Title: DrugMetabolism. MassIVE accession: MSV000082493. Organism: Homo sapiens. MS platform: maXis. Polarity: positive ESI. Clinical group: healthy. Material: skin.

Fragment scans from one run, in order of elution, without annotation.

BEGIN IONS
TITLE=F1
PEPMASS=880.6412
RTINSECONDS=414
99.0757 55
101.0861 15
115.0715 32
117.0872 82
133.0802 25
137.1050 37
173.1129 17
175.1306 100
195.1451 29
200.1245 19
204.1544 34
217.1010 26
233.1742 67
262.1965 19
287.1836 18
291.2162 41
320.2412 16
358.2587 20
367.2694 36
465.3676 14
475.2851 15
483.3493 28
END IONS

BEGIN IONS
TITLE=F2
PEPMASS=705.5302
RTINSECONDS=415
99.0751 5
115.0698 6
115.1073 16
117.0890 20
137.1017 8
166.1298 5
173.1527 12
175.1335 17
176.1390 5
227.2016 6
233.1768 15
234.1792 7
262.2003 5
283.2618 16
305.8623 6
328.1774 4
365.1347 100
366.1364 21
367.1382 5
380.2457 5
411.3743 5
583.3981 5
END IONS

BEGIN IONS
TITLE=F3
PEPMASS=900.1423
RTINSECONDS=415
101.0900 15
157.1208 18
175.1318 21
186.1233 24
215.1447 14
233.1685 18
244.1642 24
261.7053 15
302.2156 15
331.2286 16
389.2556 18
456.3138 14
505.3281 14
563.3728 20
621.4354 19
679.4647 21
855.5928 22
891.6464 15
892.1364 20
897.6827 17
898.1400 15
900.1429 100
END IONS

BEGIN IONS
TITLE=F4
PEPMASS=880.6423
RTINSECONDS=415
87.0386 17
99.0756 17
101.0928 26
108.0832 16
115.0732 50
117.0868 56
118.0891 17
137.1032 19
157.1193 25
159.1351 17
166.1274 32
175.1322 100
195.1465 14
204.1551 28
215.1582 24
233.1746 88
262.1978 20
291.2142 49
291.7177 17
349.2589 26
378.2907 15
407.3034 23
END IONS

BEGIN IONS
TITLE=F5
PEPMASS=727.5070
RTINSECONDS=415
157.1217 3
173.1532 3
175.1344 5
185.1296 3
189.1164 3
211.0084 3
214.1545 5
217.1056 5
251.0468 3
289.2409 4
309.2765 3
337.1070 4
359.2537 5
387.2305 3
407.3730 3
664.4573 3
685.4241 3
725.0355 7
725.1608 5
725.5848 34
725.9171 3
727.5089 100
END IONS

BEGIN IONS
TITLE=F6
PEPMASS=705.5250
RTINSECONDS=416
99.0774 9
115.0747 6
115.1049 24
117.0887 29
118.0921 8
137.1026 5
173.1598 5
175.0852 5
175.1312 28
195.1495 10
215.1634 5
227.2018 5
232.2042 5
233.1742 15
283.2610 10
291.2102 7
357.2093 5
365.1375 100
366.1407 25
367.1429 6
438.2924 6
516.8441 5
END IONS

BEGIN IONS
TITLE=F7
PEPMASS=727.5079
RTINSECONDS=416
115.1079 7
117.0866 2
173.1520 5
175.1268 2
185.1319 9
214.1547 6
301.2218 2
301.7183 2
309.2818 2
491.3121 2
608.4103 4
664.4485 2
665.4492 3
685.4324 2
717.0403 2
724.6248 2
724.8240 5
725.0179 12
725.4914 8
725.5505 20
725.5775 19
727.5087 100
END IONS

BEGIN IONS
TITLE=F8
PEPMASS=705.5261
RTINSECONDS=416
115.0719 6
115.1071 21
117.0873 46
118.0900 4
137.1007 4
157.1202 7
173.1507 38
174.1480 9
175.1305 22
176.1328 5
231.1571 6
231.1942 5
233.1740 26
234.1768 8
262.1968 5
283.2621 6
291.2188 13
365.1366 100
366.1429 23
367.2698 5
657.4858 4
703.5387 5
END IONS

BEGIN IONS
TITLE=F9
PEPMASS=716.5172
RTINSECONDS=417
81.0257 39
99.0751 9
115.1082 61
117.0876 32
173.1513 87
174.1551 11
175.1293 31
185.1330 59
186.1279 8
214.1532 100
231.1927 44
232.1987 16
233.1772 12
243.1757 62
272.1964 21
272.6986 11
301.2184 31
330.2423 10
347.2763 10
429.2771 11
445.3155 8
713.5508 11
END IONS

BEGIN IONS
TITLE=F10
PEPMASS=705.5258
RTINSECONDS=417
101.0907 8
115.0690 13
115.1085 37
116.1112 8
117.0877 100
118.0891 7
157.1173 7
173.1519 53
174.1483 8
175.1304 37
175.1603 6
176.1355 8
227.2014 7
231.2052 8
233.1758 28
234.1763 6
283.2582 5
291.2188 12
320.2401 5
349.2601 6
365.1352 85
366.1402 18
END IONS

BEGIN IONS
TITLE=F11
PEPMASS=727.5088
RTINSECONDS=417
101.0904 1
115.1128 1
117.0870 2
214.1530 4
243.1745 4
272.1962 2
301.2201 1
309.2730 1
330.2904 1
372.2354 1
411.3892 1
425.3197 1
447.2906 1
552.3297 1
620.4318 1
664.4614 2
716.5193 1
721.1789 1
725.0330 5
725.5810 7
725.8205 2
727.5089 100
END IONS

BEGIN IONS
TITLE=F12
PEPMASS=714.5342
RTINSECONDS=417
81.0259 36
101.0913 24
115.0780 14
115.1087 77
117.0870 46
173.1514 100
175.1301 18
185.1314 53
214.1556 88
231.1936 52
233.1743 23
243.1761 79
244.1810 10
255.1573 15
272.1974 32
289.2354 23
298.7471 10
301.2184 23
388.2779 12
429.2802 18
601.4319 15
712.4818 15
END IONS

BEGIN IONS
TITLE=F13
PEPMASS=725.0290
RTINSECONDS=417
115.1051 30
117.0868 15
173.1523 10
214.1514 20
231.1999 16
261.1396 11
307.2574 14
313.0559 10
347.2797 10
427.3002 8
551.3193 14
552.3417 17
607.3919 54
608.3793 10
609.3950 11
623.0538 9
623.5089 9
663.4549 100
664.4615 36
685.4343 21
721.6013 8
725.0300 51
END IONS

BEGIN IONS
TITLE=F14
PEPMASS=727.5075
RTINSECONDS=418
81.0295 1
115.1073 3
173.1522 4
185.1307 3
214.1566 2
215.1575 1
231.1920 2
233.1778 1
243.1737 3
244.1696 1
272.1996 2
272.7008 1
301.2186 2
309.2794 2
369.2666 1
496.2705 1
664.4703 2
725.0302 11
725.5249 8
725.5969 5
725.8373 1
727.5073 100
END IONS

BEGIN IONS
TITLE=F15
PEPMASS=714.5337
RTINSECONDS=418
81.0266 27
101.0931 23
108.0816 8
115.1072 68
117.0881 32
173.1516 100
174.1531 18
175.1281 20
185.1339 49
214.1543 87
231.1930 37
233.1734 19
243.1758 37
272.1967 42
289.2356 15
290.2435 8
301.2190 11
347.2797 11
371.2372 9
427.3011 11
429.2804 12
601.4268 8
END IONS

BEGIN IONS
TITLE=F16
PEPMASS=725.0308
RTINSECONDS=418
117.0889 21
173.1521 53
214.1540 11
231.1998 23
272.1974 39
272.7004 15
289.2427 23
309.2849 13
330.2440 28
371.2444 13
439.2063 17
495.2645 35
496.2719 14
551.3243 23
552.3228 17
607.3886 41
608.3962 30
661.4446 14
663.4531 100
664.4643 81
685.4374 12
725.0336 88
END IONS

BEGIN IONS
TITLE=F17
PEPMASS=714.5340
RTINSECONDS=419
81.0259 38
101.0923 8
115.1075 95
117.0864 40
173.1527 90
174.1494 9
175.1328 28
185.1347 54
214.1541 100
231.1947 35
233.1755 25
243.1768 56
272.1956 37
272.6957 11
289.2320 18
291.2193 9
301.2191 19
301.7191 13
330.2378 12
347.2839 9
429.2850 9
601.4327 10
END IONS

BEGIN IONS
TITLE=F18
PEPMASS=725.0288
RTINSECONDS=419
117.0868 9
166.1248 15
173.1557 25
214.1682 16
231.1919 14
243.1714 12
309.2746 16
311.2852 8
356.2095 8
411.3647 8
439.2052 9
495.2657 17
551.3254 38
552.3360 10
607.3904 39
608.3966 17
663.4558 100
664.4565 46
686.4379 9
693.8805 9
722.5161 12
725.0253 71
END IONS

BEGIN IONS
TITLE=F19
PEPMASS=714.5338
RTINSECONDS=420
81.0257 32
99.0783 9
101.0930 19
115.1082 65
116.1107 10
117.0870 30
159.1362 9
173.1519 100
175.1338 19
185.1336 58
214.1542 95
215.1559 10
231.1953 35
233.1767 20
243.1747 37
272.1986 33
289.2321 12
291.2164 9
301.2139 10
330.2437 12
371.2396 8
429.2808 14
END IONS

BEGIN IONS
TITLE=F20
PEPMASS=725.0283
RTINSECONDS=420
108.0790 11
115.1052 11
117.0906 19
173.1524 32
185.1336 20
214.1555 31
231.1939 20
233.1777 27
243.1787 11
301.2191 23
383.1387 13
439.1966 12
495.2699 24
551.3292 20
607.3934 36
608.3906 12
609.3987 19
663.4579 84
664.4544 45
717.5455 11
722.5693 13
725.0297 100
END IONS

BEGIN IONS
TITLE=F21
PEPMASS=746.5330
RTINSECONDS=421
87.0394 18
99.0742 16
108.0832 15
115.0721 22
115.1076 37
117.0883 100
137.1038 17
157.1217 37
159.1337 14
173.1519 55
175.1308 55
185.1312 26
206.1342 16
214.1543 48
215.1481 18
231.1888 16
233.1749 31
243.1731 23
272.1931 16
291.2151 17
309.2734 12
330.2396 13
END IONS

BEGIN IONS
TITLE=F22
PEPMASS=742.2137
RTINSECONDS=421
87.0394 9
99.0773 13
108.0821 57
115.0712 13
115.1075 17
117.0874 100
118.0890 22
137.1041 30
157.1234 11
166.1262 18
173.1147 11
173.1498 17
175.1311 87
176.1316 9
231.1935 21
233.1767 47
234.1875 9
291.7225 9
299.0741 10
349.2603 28
367.2690 10
483.3572 9
END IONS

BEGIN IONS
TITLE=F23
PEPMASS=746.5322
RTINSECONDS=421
99.0765 14
101.0917 41
108.0815 44
115.0711 28
115.1083 31
117.0861 100
137.1054 26
157.1184 13
166.1248 35
173.1501 56
175.1314 49
177.1040 13
185.1337 14
215.1518 24
231.1951 15
233.1738 36
272.1960 18
301.2138 13
347.2748 16
447.3080 15
504.3550 13
679.4612 14
END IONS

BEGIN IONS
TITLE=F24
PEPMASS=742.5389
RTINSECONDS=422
87.0393 13
99.0746 22
101.0901 16
108.0852 29
115.0718 16
115.1081 18
117.0868 100
137.1041 20
157.1183 23
159.1376 15
166.1244 15
173.1513 49
175.1310 66
185.1317 13
214.1522 13
233.1731 15
291.2124 26
301.2181 16
330.2366 14
433.2979 12
541.3920 13
739.6042 14
END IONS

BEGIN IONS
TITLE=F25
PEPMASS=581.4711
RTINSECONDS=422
85.0980 5
94.0651 5
178.1713 5
191.9073 5
198.1115 5
199.0879 5
245.2144 6
265.2661 7
280.2667 6
302.1302 5
315.0447 5
347.1866 5
377.0646 5
411.3648 28
411.3990 7
413.3733 6
438.2964 5
558.0396 9
562.5146 6
578.6600 13
579.8608 7
581.4727 100
END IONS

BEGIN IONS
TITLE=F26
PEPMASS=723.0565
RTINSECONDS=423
115.1077 44
117.0853 17
173.1539 51
214.1539 33
231.1970 26
233.1862 20
243.1810 23
269.2608 15
272.1917 21
283.2625 26
289.2328 17
302.2246 13
439.2045 39
495.2604 20
496.2703 14
551.3283 19
552.3294 15
607.3908 51
608.3842 15
663.4544 100
664.4723 17
721.4919 16
END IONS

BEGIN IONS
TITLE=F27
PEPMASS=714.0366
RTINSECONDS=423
81.0242 17
101.0917 10
115.1081 77
117.0875 17
173.1521 100
174.1569 12
175.1275 15
185.1316 40
214.1552 71
215.1451 9
231.1959 16
233.1729 25
243.1749 44
272.1938 19
291.2166 11
301.2163 19
330.2422 19
369.2633 14
371.2447 9
429.2848 13
487.3243 10
711.5726 12
END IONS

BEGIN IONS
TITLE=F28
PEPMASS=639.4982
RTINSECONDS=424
170.9843 6
193.7717 6
206.1969 6
217.1091 9
217.1408 6
273.1967 7
323.1524 11
325.3612 6
329.1623 5
337.1077 16
338.1025 6
340.0917 5
405.3519 7
413.1971 6
423.3633 100
424.3637 24
517.2961 5
577.4803 9
597.5029 6
636.5096 6
637.5012 59
637.5290 46
END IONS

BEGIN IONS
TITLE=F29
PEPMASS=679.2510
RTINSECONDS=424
337.1056 46
338.1074 6
365.1362 100
366.1420 20
367.1407 3
END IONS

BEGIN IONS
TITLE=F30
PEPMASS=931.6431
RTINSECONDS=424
101.0956 5
117.0891 6
157.1196 4
175.1309 7
186.1240 14
215.1437 5
243.1469 6
261.1300 5
264.1458 5
291.1051 7
360.2483 9
390.2548 5
447.2926 5
528.3929 4
594.2249 8
621.4380 6
785.5230 5
879.5463 7
928.6758 5
929.6618 7
930.0962 5
931.6423 100
END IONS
